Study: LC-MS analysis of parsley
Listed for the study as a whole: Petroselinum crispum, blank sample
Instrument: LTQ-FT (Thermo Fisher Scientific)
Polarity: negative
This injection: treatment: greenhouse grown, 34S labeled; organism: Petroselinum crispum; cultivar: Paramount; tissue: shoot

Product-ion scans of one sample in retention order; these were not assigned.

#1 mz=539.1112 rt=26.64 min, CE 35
470.1843 100
520.1165 97
452.1312 36
502.1507 35
409.0345 30
504.1037 29
341.1335 27
521.1859 24
471.3122 23
254.1237 19
373.1502 16
375.1495 14
323.1006 13
383.2081 13
484.0984 12
486.1606 9
272.2271 9
503.1033 9

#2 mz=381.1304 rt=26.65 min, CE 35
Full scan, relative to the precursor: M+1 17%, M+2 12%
261.0957 100
363.2111 35
201.0385 12
243.1461 10
273.1446 9
219.0727 5
319.1586 4
337.1450 4
226.0797 3
199.2045 3
291.1656 3
335.2601 3
181.1196 2
160.1589 1

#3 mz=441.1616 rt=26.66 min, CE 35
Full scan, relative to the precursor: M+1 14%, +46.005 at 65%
423.2417 100
381.2197 67
395.1759 26
174.9841 15
161.0576 12
397.1440 10
249.0457 10
405.2975 8
265.2743 7
356.9834 5
158.8978 4
173.1047 4
233.2836 4
413.0075 3
309.3823 3
250.9784 3
195.1654 3
356.0546 3

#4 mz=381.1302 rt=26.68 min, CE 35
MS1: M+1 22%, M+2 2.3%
261.1397 100
363.1851 27
201.0904 13
243.1202 9
273.1949 6
291.0900 3
219.1381 3
199.1664 2
319.1257 2
337.2628 2
335.3756 2
226.0952 2
157.1434 1
334.7421 1
187.0931 1
217.1151 1

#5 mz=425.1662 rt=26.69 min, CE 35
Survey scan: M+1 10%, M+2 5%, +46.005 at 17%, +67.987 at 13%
379.2567 100
377.2387 39
407.1030 4
359.1135 3
217.1589 3
329.1594 2
389.0735 2
169.1916 1
325.1644 1
381.1674 1
349.1474 1

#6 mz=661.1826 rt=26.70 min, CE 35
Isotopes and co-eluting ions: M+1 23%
471.2754 100
629.1638 87
643.1198 52
585.2988 44
513.1913 20
567.2361 17
619.2348 14
453.2059 12
601.2387 11
569.2557 8
495.2369 8
435.2297 5
611.2949 4
615.1179 4
587.2341 3
525.0563 3
499.2852 3
553.0766 3

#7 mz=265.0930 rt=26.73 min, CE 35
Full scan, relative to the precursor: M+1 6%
102.9287 100
113.0428 26
100.9797 25
88.9844 25
143.0231 23
178.9794 22
118.9883 21
85.0072 13
130.9966 11
144.9706 7
247.2325 5
148.9131 4
219.1717 3
174.9635 2
221.1829 2
86.9153 2
204.8962 2
115.0570 2

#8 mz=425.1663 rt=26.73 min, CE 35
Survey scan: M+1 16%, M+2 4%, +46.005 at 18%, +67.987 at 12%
379.1340 100
377.2607 44
407.1858 9
329.3215 5
389.1584 4
359.0461 3
293.1550 2
309.0164 2
217.2599 2
263.2679 1
341.2450 1
338.0793 1

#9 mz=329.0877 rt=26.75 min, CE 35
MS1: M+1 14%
160.8994 100
149.0467 69
123.1213 30
113.0625 23
285.2133 18
100.9157 17
118.8375 13
142.9345 13
314.0988 9
125.0144 8
179.0557 8
256.1017 8
207.0114 7
159.0548 6
311.1678 6
165.1021 4
265.9789 4
129.0383 3

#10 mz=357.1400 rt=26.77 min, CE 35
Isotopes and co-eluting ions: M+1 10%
311.1022 100
285.1324 37
195.1151 20
153.0565 12
225.0103 9
197.1392 7
267.0007 4
177.0005 4
313.0250 3
329.2540 3
119.0084 3
160.8565 2
178.8556 2
339.1867 2
112.9420 2
161.9822 1

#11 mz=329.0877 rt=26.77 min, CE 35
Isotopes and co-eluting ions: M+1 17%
149.0553 100
161.0213 90
123.0307 33
285.1420 27
112.9876 25
118.9334 22
100.9724 21
143.0059 19
105.0676 15
197.1514 10
121.0986 8
130.9874 8
158.9430 7
167.1824 6
314.2542 6
165.0186 6
266.2333 5
206.9900 5

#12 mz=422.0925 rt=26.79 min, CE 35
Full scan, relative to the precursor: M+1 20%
335.2314 100
260.1386 5
334.2666 4
374.9113 4
172.9957 3
376.0831 3
158.1540 1

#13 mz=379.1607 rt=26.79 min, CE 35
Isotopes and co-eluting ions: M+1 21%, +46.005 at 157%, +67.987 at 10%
333.2310 100
217.1109 76
295.2017 41
179.0147 31
361.3564 22
335.2039 18
160.8607 14
259.0946 12
142.9711 9
343.2052 9
289.1680 8
319.2614 7
131.0911 6
221.1454 6
118.8856 6
274.8119 5
113.0221 5
125.0526 5

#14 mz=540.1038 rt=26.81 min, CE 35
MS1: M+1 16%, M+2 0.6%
470.2039 100
522.1110 85
504.1839 52
452.1607 37
521.3056 34
341.2205 31
375.1769 30
411.1061 28
486.1243 25
254.0790 21
471.1823 18
503.4783 14
323.0330 14
383.0450 12
453.1454 10
465.2324 8
395.1306 8
460.0322 8

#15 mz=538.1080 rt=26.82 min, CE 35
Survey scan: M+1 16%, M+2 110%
470.2035 100
520.1603 87
452.1198 41
502.1570 32
409.2195 27
341.1572 25
504.2769 24
373.0880 18
254.0805 17
375.2464 15
519.2717 13
323.2092 13
383.1106 13
437.2128 12
484.1648 10
486.2661 10
426.1735 8
321.9962 7

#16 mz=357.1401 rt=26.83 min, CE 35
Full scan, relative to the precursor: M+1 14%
311.1833 100
285.1630 19
195.1095 8
152.9893 5
177.0540 4
197.0387 4
225.0651 3
118.9993 3
145.0210 3
179.0665 2
267.1351 2
329.2023 2
254.1187 2
321.0513 2
160.9585 1
265.2451 1
162.0053 1
313.2924 1

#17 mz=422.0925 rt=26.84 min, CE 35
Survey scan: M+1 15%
335.0973 100
260.1751 5
374.8605 4
376.0295 4
173.0261 2
178.9448 2
308.0835 1

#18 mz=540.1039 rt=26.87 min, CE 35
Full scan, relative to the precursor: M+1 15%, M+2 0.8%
470.2095 100
522.1382 78
504.0656 56
375.1652 38
452.1830 38
341.2409 34
521.2556 29
486.1494 24
411.2172 22
254.1453 18
471.1533 18
323.0721 13
383.2795 10
439.0776 10
453.2275 8
410.4631 8
426.2812 7
197.0811 7

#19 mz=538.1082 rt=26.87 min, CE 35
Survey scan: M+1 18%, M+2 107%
470.1958 100
520.1711 88
452.1499 40
502.1210 34
504.2454 32
341.2637 31
409.1465 30
254.0882 19
375.2426 17
484.2320 15
373.0549 15
519.2335 14
383.2296 13
486.2734 12
323.1511 10
437.1817 8
197.0514 8
322.0865 7

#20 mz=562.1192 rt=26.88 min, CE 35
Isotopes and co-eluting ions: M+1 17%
336.1716 100
378.2134 28
305.0892 10
207.1150 10
224.9499 5
544.1148 4
408.0900 4
543.3245 2
492.2567 2
164.0854 2
295.1933 2
526.2194 2
186.1367 1
183.9504 1
515.1988 1
516.1581 1

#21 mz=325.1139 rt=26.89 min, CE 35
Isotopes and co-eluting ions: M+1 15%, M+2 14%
307.1150 100
279.1060 30
223.1457 22
163.0718 15
117.0212 15
160.9670 7
194.8941 7
100.9314 5
281.1340 3
206.9547 3
283.1598 3
205.2388 3
112.9986 2
251.1269 2
216.9225 2
241.1104 2
178.9877 1
96.9877 1

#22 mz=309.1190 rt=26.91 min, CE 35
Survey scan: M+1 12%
263.1053 100
147.1035 69
128.9653 40
112.9211 28
161.0208 28
118.9509 27
101.0307 27
178.8365 21
249.0197 17
143.1054 15
291.1907 15
272.2644 8
130.9241 8
267.0988 8
290.1328 6
217.1751 6
255.1517 5
180.0639 5

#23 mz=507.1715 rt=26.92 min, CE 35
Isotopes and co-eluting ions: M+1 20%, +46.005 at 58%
293.0194 100
459.1049 85
489.1739 83
471.1645 27
461.1433 10
233.2579 8
463.2799 4
299.0978 4
387.2416 3
191.0794 3
365.1926 3
149.0341 2
434.4660 2
356.9543 2
447.0168 2
416.0460 2
423.1342 2
462.3243 1

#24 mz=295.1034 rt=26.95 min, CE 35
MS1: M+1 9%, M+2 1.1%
112.9708 100
118.9880 93
249.0999 85
100.9062 72
88.9862 57
142.9764 53
179.0019 35
131.0001 28
133.0576 23
160.9502 20
148.9287 12
181.0116 7
87.0148 6
95.0496 6
125.0252 5
85.0041 4
277.1330 3
115.1402 3

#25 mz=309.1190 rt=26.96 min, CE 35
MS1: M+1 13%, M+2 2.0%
263.1244 100
147.0919 39
129.0519 37
112.9289 21
161.0486 20
101.0042 18
291.2190 18
118.9592 17
249.0809 14
254.0111 13
142.9326 12
179.0833 9
290.2627 8
273.0883 8
145.0311 5
146.1001 5
130.9120 4
159.1585 4

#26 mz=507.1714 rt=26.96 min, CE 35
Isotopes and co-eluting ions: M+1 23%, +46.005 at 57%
459.0311 100
489.1594 93
293.1590 89
471.1889 29
233.0568 11
461.1775 6
387.1120 5
463.1542 5
190.9228 4
365.1234 3
149.0923 2
409.3191 2
163.1172 2
309.0282 2
419.2753 1
369.3935 1
194.9559 1
445.1754 1

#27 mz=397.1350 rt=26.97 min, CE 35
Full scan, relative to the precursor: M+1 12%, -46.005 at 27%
379.2791 100
233.1009 50
221.1618 50
351.1672 41
335.3096 38
337.2383 36
175.0558 15
161.0277 15
261.1288 13
156.9189 11
281.2758 11
307.1999 10
112.9329 7
353.2173 7
129.0880 7
115.0249 5
142.8575 4
361.1985 4

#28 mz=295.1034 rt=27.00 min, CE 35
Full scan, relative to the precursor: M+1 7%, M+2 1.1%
118.9050 100
112.9681 91
249.0814 84
88.8819 60
100.9280 55
143.0002 55
130.9298 34
178.9724 31
161.0197 24
133.0438 20
148.9618 17
86.9474 11
125.0444 9
277.0780 4
170.0778 3
85.0068 3
99.0440 3
115.0684 2

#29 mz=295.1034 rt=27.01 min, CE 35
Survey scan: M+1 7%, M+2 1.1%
251.1977 100
279.0859 3
112.9444 3
119.0275 3
101.0319 3
88.8856 2
134.9878 2
282.1438 2
114.8972 2
121.0329 2
132.9384 2
161.0715 1
143.1420 1
98.9870 1
145.1511 1
113.8705 1

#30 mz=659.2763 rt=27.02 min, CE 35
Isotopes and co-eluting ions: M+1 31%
295.1846 100
495.2115 12
641.3507 8
636.9743 7
526.4240 6
615.3559 6
575.2324 6
497.1723 5
484.8370 5
511.1537 4
539.3647 4
640.3492 4
457.5406 3
611.4862 3
554.8708 3
635.9252 3
340.9685 3
536.4006 3

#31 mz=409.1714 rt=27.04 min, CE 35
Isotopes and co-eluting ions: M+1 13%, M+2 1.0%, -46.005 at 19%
363.1635 100
178.9511 5

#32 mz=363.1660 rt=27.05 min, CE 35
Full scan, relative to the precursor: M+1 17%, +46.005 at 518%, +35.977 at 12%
201.0320 100
179.0400 97
161.0060 80
317.1885 56
295.2574 23
143.0680 22
235.1395 21
112.9215 20
118.9523 19
126.9937 15
319.2021 9
159.0891 9
345.1269 8
146.9951 8
125.0833 6
183.0684 6
327.1970 5
164.9818 5

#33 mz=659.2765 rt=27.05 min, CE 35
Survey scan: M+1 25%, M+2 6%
295.2581 100
495.2968 9
641.3604 7
622.9300 5
537.0313 4
310.2560 4
389.2603 4
362.4319 3
626.5022 3
542.0743 3
297.3689 3
562.3542 3
574.8215 3
445.2085 2
457.2570 2
535.9425 2
551.6151 2
363.1364 2

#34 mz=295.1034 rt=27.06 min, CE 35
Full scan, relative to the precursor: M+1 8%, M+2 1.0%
251.1572 100
279.0349 4
134.9820 3
113.0400 3
119.0872 3
101.0066 2
143.9782 2
142.9356 2
88.9080 1
180.8919 1
115.0884 1
205.0885 1
253.2731 1
114.0491 1
119.9133 1

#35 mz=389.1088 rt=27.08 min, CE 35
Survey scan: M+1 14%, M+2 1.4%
227.0384 100
119.0772 69
113.0432 59
209.1276 30
143.0622 30
148.8927 22
344.9209 19
313.2150 16
168.1301 11
131.0401 11
343.2079 11
161.0361 9
260.0514 9
370.0743 6
357.2885 5
183.0792 5
153.1499 5
124.9329 4

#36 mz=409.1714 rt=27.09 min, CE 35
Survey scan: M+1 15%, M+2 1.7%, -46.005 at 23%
364.2749 100
363.4327 15
179.1208 8
248.2341 7
294.9038 3
180.1484 2
392.1917 2
317.9555 2
376.1899 2
290.0814 1
366.1828 1

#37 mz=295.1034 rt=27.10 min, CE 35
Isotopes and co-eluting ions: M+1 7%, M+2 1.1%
118.9554 100
112.9924 76
113.9195 60
100.9635 56
88.9977 54
143.0873 40
89.9978 33
144.1119 30
120.0608 27
102.0997 23
160.9593 16
162.0778 16
131.0897 15
178.9350 14
250.0681 11
252.1228 10
148.8184 10
133.0584 9

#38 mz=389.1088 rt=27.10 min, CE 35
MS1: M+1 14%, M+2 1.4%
346.1263 100
118.9070 22
228.1197 21
227.0239 8
208.8944 8
210.2185 8
261.1660 8
362.0582 7
330.0895 6
299.9239 6
302.0421 5
219.0068 4
351.2238 4
304.2306 4
313.2106 4
249.0942 4
260.0396 3
372.2804 3

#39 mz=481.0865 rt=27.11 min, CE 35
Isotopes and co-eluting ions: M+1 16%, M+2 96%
437.1209 100
369.2005 91
413.2042 88
463.1409 27
359.2350 22
401.1956 17
284.2322 14
403.2529 13
357.2357 12
352.1701 10
197.1958 10
395.1480 9
351.3847 8
397.2447 8
419.0356 5
435.0602 5
323.1968 4
367.1085 4

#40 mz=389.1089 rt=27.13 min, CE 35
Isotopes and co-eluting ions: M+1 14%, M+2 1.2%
226.9547 100
118.9591 61
209.0096 45
113.0726 31
143.0692 26
130.9019 21
148.8826 19
371.2711 19
160.9965 18
345.2673 16
164.9096 10
313.2043 10
342.2671 6
124.9541 5
260.2249 4
334.9269 4
317.1781 3
297.2143 3

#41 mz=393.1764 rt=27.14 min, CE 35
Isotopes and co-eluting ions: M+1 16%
347.2114 100
295.0848 44
375.2078 14
309.0958 10
273.2366 6
179.0930 6
333.3101 6
231.1438 6
349.1360 5
357.3252 5
161.0089 4
345.6839 4
239.2857 3
313.0574 3
361.3838 2
331.1486 2
275.1904 2
263.1363 2

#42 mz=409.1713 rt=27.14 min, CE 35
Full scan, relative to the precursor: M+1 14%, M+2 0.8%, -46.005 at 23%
364.2785 100
363.2390 13
392.1149 6
178.9955 5
180.0981 2
328.2480 2
161.0598 1
295.1679 1
318.0463 1

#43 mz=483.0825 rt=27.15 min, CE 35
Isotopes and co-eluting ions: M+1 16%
439.0728 100
413.2700 79
369.2039 71
403.1966 31
359.2026 29
465.1226 28
284.1137 16
437.1186 9
354.1273 9
197.0756 8
351.2277 8
396.2993 8
395.1927 8
447.1758 7
233.1200 7
266.9619 6
323.2117 5
421.0595 4

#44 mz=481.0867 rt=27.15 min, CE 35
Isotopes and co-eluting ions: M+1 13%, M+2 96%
437.1115 100
413.2462 94
369.2225 82
463.1049 26
401.1250 18
283.9538 17
359.2462 15
403.2093 14
357.2617 14
197.0475 13
352.1563 10
397.2224 10
419.1244 8
395.3246 7
231.0961 6
435.0760 6
215.1819 6
323.1298 5

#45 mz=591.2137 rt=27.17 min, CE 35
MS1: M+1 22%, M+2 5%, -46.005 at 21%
295.2459 100
573.2371 8
545.2587 7
507.1658 6
462.0524 5
547.2092 4
500.9219 3
526.6474 2
559.2874 2
543.2088 1
410.9902 1

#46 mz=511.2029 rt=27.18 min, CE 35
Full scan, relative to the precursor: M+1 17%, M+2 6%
493.1923 100
335.2112 85
475.1873 56
174.8954 40
451.2251 33
464.9768 24
431.2581 20
156.9876 18
161.1530 17
395.0594 16
260.1419 13
405.3143 12
373.1581 8
419.2675 7
381.0984 7
427.3103 7
287.2767 6
432.9622 6

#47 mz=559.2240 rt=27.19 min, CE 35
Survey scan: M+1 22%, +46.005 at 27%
513.0141 100
541.4242 85
540.4603 56
542.2767 37
492.4014 27
403.4568 26
524.8409 26
395.0710 25
497.2366 23
475.1431 20
367.0789 20
472.2518 19
283.0626 19
418.2361 16
397.2983 16
348.9772 14
280.3470 13
249.0879 12

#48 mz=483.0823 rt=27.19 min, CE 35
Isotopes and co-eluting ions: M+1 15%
439.0455 100
369.2386 69
413.1619 69
403.2361 26
465.0733 20
354.1229 18
359.0747 17
197.0413 15
395.0987 14
284.1339 11
421.1632 10
447.0137 6
266.9707 6
323.2357 5
325.2682 5
355.4079 4
437.2150 4
214.8741 3

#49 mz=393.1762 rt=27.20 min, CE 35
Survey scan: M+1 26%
295.2375 100
347.1651 80
375.0631 35
309.2133 23
273.0163 10
349.1452 8
231.0945 5
342.9962 4
217.1158 3
271.0458 3
185.1410 3
197.1033 3
361.2377 3
290.9486 3
351.2807 3
213.0455 3
323.1920 2
300.1873 2

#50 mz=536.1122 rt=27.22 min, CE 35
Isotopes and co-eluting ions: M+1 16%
470.1852 100
518.0873 82
502.2737 50
373.1096 34
452.2595 32
406.9891 26
341.2156 24
484.1464 23
254.1544 16
383.2389 14
323.1257 11
395.1414 9
458.2489 8
435.3593 7
434.7292 7
408.2449 7
461.0995 6
272.0472 5

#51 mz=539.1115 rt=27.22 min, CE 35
470.2226 100
520.1126 92
502.1700 34
452.1339 33
341.1809 28
409.2033 27
504.1375 25
471.2144 23
521.1339 22
373.1530 16
375.1495 16
254.1948 15
383.2169 12
323.1465 11
453.1864 10
486.1528 10
484.1619 9
426.2510 8

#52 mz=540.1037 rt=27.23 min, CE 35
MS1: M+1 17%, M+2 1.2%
471.1490 100
523.1889 93
505.2458 65
470.0759 59
522.0611 58
504.1724 38
453.2028 37
411.0700 25
342.1344 25
452.2578 25
375.1539 23
341.1651 22
487.2282 20
376.2292 18
412.0979 18
254.1207 17
486.2986 16
383.1678 14

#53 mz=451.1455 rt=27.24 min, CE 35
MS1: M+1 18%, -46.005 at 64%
405.0296 100
379.2782 77
364.8328 66
433.1891 57
332.1457 53
435.0987 43
407.2117 33
390.4445 26
304.8943 24
254.0922 21
357.1177 21
415.2298 19
361.2899 18
375.1683 17
319.0506 16
363.2061 15
331.1434 13
393.3880 12

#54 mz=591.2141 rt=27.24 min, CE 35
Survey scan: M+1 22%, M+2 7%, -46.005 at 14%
295.1860 100
573.0644 9
573.9080 6
461.9458 3
507.1520 2
502.9744 1
545.6544 1
505.9019 1
428.2173 1
339.9397 1
427.2714 1
522.2614 1
280.9231 1
415.1367 1
546.9876 1

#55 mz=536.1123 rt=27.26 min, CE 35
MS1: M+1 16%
470.2138 100
518.0947 94
502.1727 52
452.2325 35
373.1197 34
407.1110 26
484.1942 25
341.1896 25
383.1941 18
254.1475 17
323.2369 12
435.2002 11
426.2285 10
461.1654 10
458.1704 8
272.0818 7
433.2532 6
197.0797 6

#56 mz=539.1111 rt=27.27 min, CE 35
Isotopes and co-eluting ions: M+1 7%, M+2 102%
470.1936 100
520.0909 92
452.1727 35
502.1827 32
504.1357 32
409.2066 31
341.2219 28
471.3220 21
521.0897 19
373.1450 17
375.2218 17
383.2570 15
254.1245 14
323.2721 12
484.1565 11
453.2819 10
486.1605 9
503.1364 8

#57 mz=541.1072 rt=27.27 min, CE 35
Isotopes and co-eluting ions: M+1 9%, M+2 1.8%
470.2103 100
522.1135 93
523.1087 82
471.2191 80
505.1308 61
504.1309 58
453.2281 39
452.1555 37
375.0898 36
411.0547 35
341.1302 34
487.2062 23
376.1589 22
342.1962 21
254.0948 19
412.1100 18
486.0826 18
324.1684 17

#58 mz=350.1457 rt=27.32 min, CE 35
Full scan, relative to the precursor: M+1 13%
188.1495 100
184.1186 16
230.1508 13
170.1128 5
142.0928 5
172.1122 4
242.1496 3
156.1260 2
332.1806 2
128.0451 2
212.1098 2
126.0676 2
112.9155 1
186.0163 1

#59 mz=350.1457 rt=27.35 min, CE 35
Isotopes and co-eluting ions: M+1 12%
188.0708 100
230.1524 15
184.1733 14
170.1246 6
142.1377 5
172.0954 4
242.0751 3
128.1040 2
112.8964 2
212.0716 1
126.1217 1
156.1169 1
308.2836 1

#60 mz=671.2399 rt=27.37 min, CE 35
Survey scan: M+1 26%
296.0948 100
295.1112 58
654.3671 54
435.2839 24
544.3021 20
524.0840 18
325.3860 17
491.9846 16
556.3469 16
582.4375 15
528.3195 10
626.2557 9
574.1869 9
636.6734 8
365.2198 7
423.1951 5
507.0390 5
497.0485 5

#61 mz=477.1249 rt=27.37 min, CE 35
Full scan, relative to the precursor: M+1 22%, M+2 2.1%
337.1181 100
277.1042 50
459.2332 37
417.0756 26
217.0960 23
319.0546 23
175.0878 20
157.0450 15
287.0909 13
445.1699 13
301.1570 12
138.9973 11
429.1091 9
160.9211 9
458.4454 9
200.9357 8
427.0926 8
259.0835 8

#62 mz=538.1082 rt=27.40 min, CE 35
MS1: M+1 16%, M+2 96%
520.1599 100
470.1944 98
341.2461 33
452.2769 33
409.1962 31
504.1935 30
502.1293 28
254.0809 21
375.2299 19
373.1527 18
383.2483 18
323.1733 14
486.2726 12
484.2365 10
519.1092 10
437.1147 10
463.0601 9
395.1965 7

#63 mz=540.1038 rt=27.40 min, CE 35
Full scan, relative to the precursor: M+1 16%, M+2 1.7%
522.1249 100
470.2648 93
504.0778 74
452.2778 44
375.1293 37
341.2034 31
411.2023 29
486.0217 25
471.3471 25
521.0860 24
254.0439 17
383.2509 12
323.1718 12
426.2506 10
197.0906 10
408.3226 8
272.0770 8
453.3275 7

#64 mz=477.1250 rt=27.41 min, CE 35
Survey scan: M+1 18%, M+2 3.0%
337.1870 100
459.2162 57
277.0919 37
319.0965 23
175.0186 21
156.9237 19
417.1794 18
301.1741 17
217.0970 15
445.2462 15
429.1942 11
287.2095 11
139.0287 8
161.0387 7
433.0855 7
441.3539 6
283.0645 6
427.0545 5

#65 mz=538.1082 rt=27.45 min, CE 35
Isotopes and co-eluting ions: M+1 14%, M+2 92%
470.2684 100
520.1320 72
452.3167 43
502.2044 35
409.1489 31
341.1840 27
504.2642 20
254.1619 19
519.3290 17
383.1755 14
373.2591 13
375.2473 12
484.0663 10
437.0810 9
323.1860 9
486.2126 8
426.2332 8
272.1963 7

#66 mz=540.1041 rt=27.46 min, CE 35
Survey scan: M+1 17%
522.2102 100
470.2227 89
504.0722 50
452.2894 47
341.1281 34
486.0745 28
411.1919 25
375.1823 25
521.0872 14
383.2861 13
254.1337 13
323.0172 12
471.1232 10
426.2498 8
465.0450 8
357.1397 7
324.1086 7
434.2844 7

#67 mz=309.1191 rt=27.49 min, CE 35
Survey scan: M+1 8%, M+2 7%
147.0042 100
217.1783 80
113.0084 71
145.9827 66
129.0133 66
118.9925 54
100.9815 49
160.9573 44
245.1828 34
291.2556 31
179.0018 29
263.1989 27
143.0786 22
249.1726 15
130.9564 10
88.9190 10
265.0779 9
243.2734 8

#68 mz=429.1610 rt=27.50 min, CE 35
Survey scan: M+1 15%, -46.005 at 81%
383.1466 100
411.2629 4
369.3513 2
131.1044 2
345.2004 2
296.3415 1
367.2464 1
172.9584 1
337.2086 1

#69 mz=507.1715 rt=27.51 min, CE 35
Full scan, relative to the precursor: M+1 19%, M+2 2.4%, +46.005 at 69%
489.2707 100
293.1731 42
459.1701 35
471.1432 11
233.0068 3
461.0802 3
191.0567 1
195.1881 1

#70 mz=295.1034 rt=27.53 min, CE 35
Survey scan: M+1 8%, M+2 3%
119.0056 100
112.9978 79
100.9312 66
88.9384 55
142.9382 50
130.8729 32
179.0296 23
133.0886 21
160.9814 20
249.1082 10
181.1608 9
124.9949 6
86.8941 6
85.0261 4
114.8768 3
169.8274 3
95.0077 3
277.1394 2

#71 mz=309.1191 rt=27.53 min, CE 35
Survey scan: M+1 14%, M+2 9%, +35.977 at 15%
147.0870 100
217.0809 94
129.0880 52
245.1716 48
146.0914 42
119.0023 36
160.8860 35
101.0133 34
112.9874 34
291.1074 29
263.1578 26
142.9752 23
179.0241 23
243.1066 16
130.8224 14
248.9796 14
273.2018 12
145.1449 11

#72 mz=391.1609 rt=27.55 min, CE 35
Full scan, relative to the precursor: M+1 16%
345.3054 100
327.0803 18
347.2194 7
297.1361 6
373.2162 5
346.2981 4
229.1689 4
262.0436 3
287.1155 2
363.2823 1
258.9622 1
161.1083 1
314.9606 1

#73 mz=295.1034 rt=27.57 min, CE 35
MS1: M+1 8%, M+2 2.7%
119.0497 100
113.0088 84
100.9806 75
88.9132 74
143.0417 52
179.0329 27
130.9910 26
133.0432 20
160.9215 20
148.9982 13
181.0541 9
86.9754 8
125.0296 8
114.9147 5
249.3002 3
95.0363 3
148.1953 2

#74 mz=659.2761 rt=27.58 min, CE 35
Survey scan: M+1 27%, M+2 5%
295.1384 100
641.0966 7
597.2599 4
349.2005 3
497.3761 2
641.7993 2
371.1050 2
543.3866 2
615.3345 1
325.0188 1
627.4427 1
